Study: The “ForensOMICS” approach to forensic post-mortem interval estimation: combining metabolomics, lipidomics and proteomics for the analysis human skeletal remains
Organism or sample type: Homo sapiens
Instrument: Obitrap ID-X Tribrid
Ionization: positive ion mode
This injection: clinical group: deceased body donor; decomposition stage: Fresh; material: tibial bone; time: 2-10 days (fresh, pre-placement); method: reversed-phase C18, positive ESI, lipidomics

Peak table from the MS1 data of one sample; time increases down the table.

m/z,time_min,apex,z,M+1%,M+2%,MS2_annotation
930.7767,13.81,2.0e7,1,60,-,
890.7812,13.81,1.6e7,1,56,-,
878.7450,13.81,1.5e7,1,67,-,
846.7560,13.81,1.4e7,-,-,-,TG 50:3; C53H96O6 [M+NH4]+
922.7711,13.81,1.4e7,1,71,-,
614.4854,13.81,1.4e7,1,33,4,
948.7869,13.81,1.3e7,1,64,-,
570.4590,13.81,1.3e7,1,38,9,
526.4330,13.81,1.3e7,1,34,7,
658.5119,13.81,1.3e7,1,37,-,
880.7588,13.81,1.3e7,1,77,-,
888.7660,13.81,1.2e7,1,61,-,C55H98O7 [M+NH4]+
703.5091,13.81,1.2e7,2,72,-,
924.7864,13.81,1.2e7,1,43,19,
725.5226,13.81,1.1e7,2,80,-,
916.7967,13.81,1.1e7,1,81,-,
920.7556,13.81,1.1e7,1,63,-,
950.8017,13.81,1.1e7,1,57,-,
747.5354,13.81,1.0e7,2,80,-,
892.7957,13.81,9.9e6,1,33,-,
482.4069,13.81,9.7e6,1,29,4,
873.7748,13.81,9.6e6,-,-,-,
946.7711,13.81,9.5e6,1,73,-,
702.5380,13.81,9.4e6,1,35,-,
914.7813,13.81,9.2e6,1,64,-,C57H104NO7+
681.4957,13.81,9.1e6,2,85,-,
782.6519,13.81,9.0e6,1,49,10,
918.8120,13.81,8.6e6,1,64,-,
769.5487,13.81,8.5e6,2,116,-,
659.4832,13.81,8.3e6,2,66,-,
746.5644,13.81,8.1e6,1,27,-,
862.7499,13.81,8.1e6,-,-,-,
864.7648,13.81,7.9e6,1,50,17,
898.7857,13.81,7.8e6,-,-,-,C57H100O6 [M+NH4]+
835.5875,13.81,7.7e6,2,55,-,
556.4434,13.81,7.5e6,1,28,-,
600.4697,13.81,7.5e6,1,28,-,
808.6677,13.81,6.9e6,1,54,-,
791.5614,13.81,6.8e6,2,100,-,
813.5747,13.81,6.8e6,2,124,-,
822.7549,13.81,6.7e6,1,59,-,
667.4807,13.81,6.7e6,2,43,-,
964.7820,13.81,6.4e6,1,51,-,
876.7287,13.81,6.4e6,1,70,-,
938.7632,13.81,6.4e6,1,70,-,
902.7454,13.81,6.2e6,1,80,-,
468.3911,13.81,6.2e6,1,27,-,
852.7281,13.81,6.0e6,1,84,-,
512.4172,13.81,6.0e6,1,37,-,
645.4674,13.81,6.0e6,2,62,-,
790.5905,13.81,5.8e6,1,37,-,
644.4962,13.81,5.7e6,1,51,-,
637.9720,13.81,5.4e6,2,44,-,
755.5330,13.81,5.1e6,2,107,-,
857.6005,13.81,5.0e6,2,75,-,
689.4935,13.81,4.9e6,2,68,-,
623.4544,13.81,4.9e6,-,-,-,
944.7561,13.81,4.8e6,1,81,-,
712.0088,13.81,4.8e6,2,47,-,
992.7467,13.81,4.8e6,1,52,27,
860.7347,13.81,4.7e6,1,45,-,
928.7611,13.81,4.7e6,1,58,-,
948.7222,13.81,4.6e6,1,42,-,
1124.8265,13.81,4.6e6,1,46,-,
818.7251,13.81,4.6e6,1,49,-,
897.7597,13.81,4.5e6,-,-,-,
688.5226,13.81,4.5e6,1,48,-,
850.7135,13.81,4.4e6,1,64,-,
894.7380,13.81,4.4e6,1,82,-,
896.7558,13.81,4.3e6,-,-,-,
733.5202,13.81,4.3e6,2,103,-,
886.7501,13.81,4.2e6,1,55,-,
966.7953,13.81,4.2e6,-,-,-,
855.7447,13.81,4.1e6,-,-,-,
792.6714,13.81,4.1e6,1,55,28,
778.0477,13.81,4.1e6,-,-,-,
966.8360,13.81,4.1e6,-,-,-,
937.7504,13.81,4.1e6,-,-,-,
1036.7739,13.81,4.0e6,1,46,-,
911.7329,13.81,3.8e6,1,38,-,
815.7000,13.81,3.8e6,1,48,24,
906.8505,13.84,2.1e7,-,-,-,TG 54:1; C57H108O6 [M+NH4]+
932.8660,13.84,1.3e7,1,61,-,TG 56:2; C59H110O6 [M+NH4]+
934.8787,13.86,7.5e6,1,55,18,
907.8540,13.87,1.3e7,1,37,9,
878.7457,13.88,3.8e6,-,-,-,
904.7617,13.89,6.5e6,-,-,-,
874.7875,14.00,1.2e7,1,61,-,
876.8022,14.00,1.2e7,1,58,21,TG 52:2; C55H102O6 [M+NH4]+
902.8184,14.00,9.8e6,1,59,-,TG 54:3; C57H104O6 [M+NH4]+
848.7715,14.00,7.0e6,1,57,-,TG 50:2; C53H98O6 [M+NH4]+
906.7764,14.00,6.8e6,1,64,-,
900.8034,14.00,6.7e6,1,62,-,
932.7928,14.00,5.7e6,1,61,-,
872.7721,14.00,4.3e6,1,59,-,
934.8068,14.00,4.0e6,1,56,-,C57H104O8 [M+NH4]+
904.7614,14.00,4.0e6,1,66,-,
846.7564,14.00,3.8e6,1,56,-,TG 50:3; C53H96O6 [M+NH4]+
874.7879,14.13,8.5e6,1,55,-,
876.8027,14.13,8.4e6,1,53,-,TG 52:2; C55H102O6 [M+NH4]+
906.7771,14.13,5.0e6,1,55,-,
900.8038,14.13,4.7e6,1,58,-,
848.7718,14.13,4.4e6,1,57,-,TG 50:2; C53H98O6 [M+NH4]+
932.7933,14.13,4.1e6,1,67,-,
876.8019,14.22,3.9e6,1,55,21,TG 52:2; C55H102O6 [M+NH4]+
874.7872,14.22,3.9e6,1,61,-,
874.7888,14.32,5.8e6,1,62,-,
876.8025,14.39,4.9e6,1,59,-,TG 52:2; C55H102O6 [M+NH4]+
874.7879,14.39,4.7e6,-,-,-,
902.8187,14.39,4.1e6,-,-,-,TG 54:3; C57H104O6 [M+NH4]+
570.4594,14.51,8.7e6,1,35,7,
482.4072,14.51,8.1e6,-,-,-,
614.4858,14.51,7.8e6,1,35,8,
658.5124,14.51,6.6e6,1,32,7,
512.4176,14.51,6.0e6,1,32,5,
702.5385,14.51,4.8e6,1,37,7,
600.4702,14.51,4.7e6,1,34,7,
874.7875,14.51,4.1e6,1,60,-,
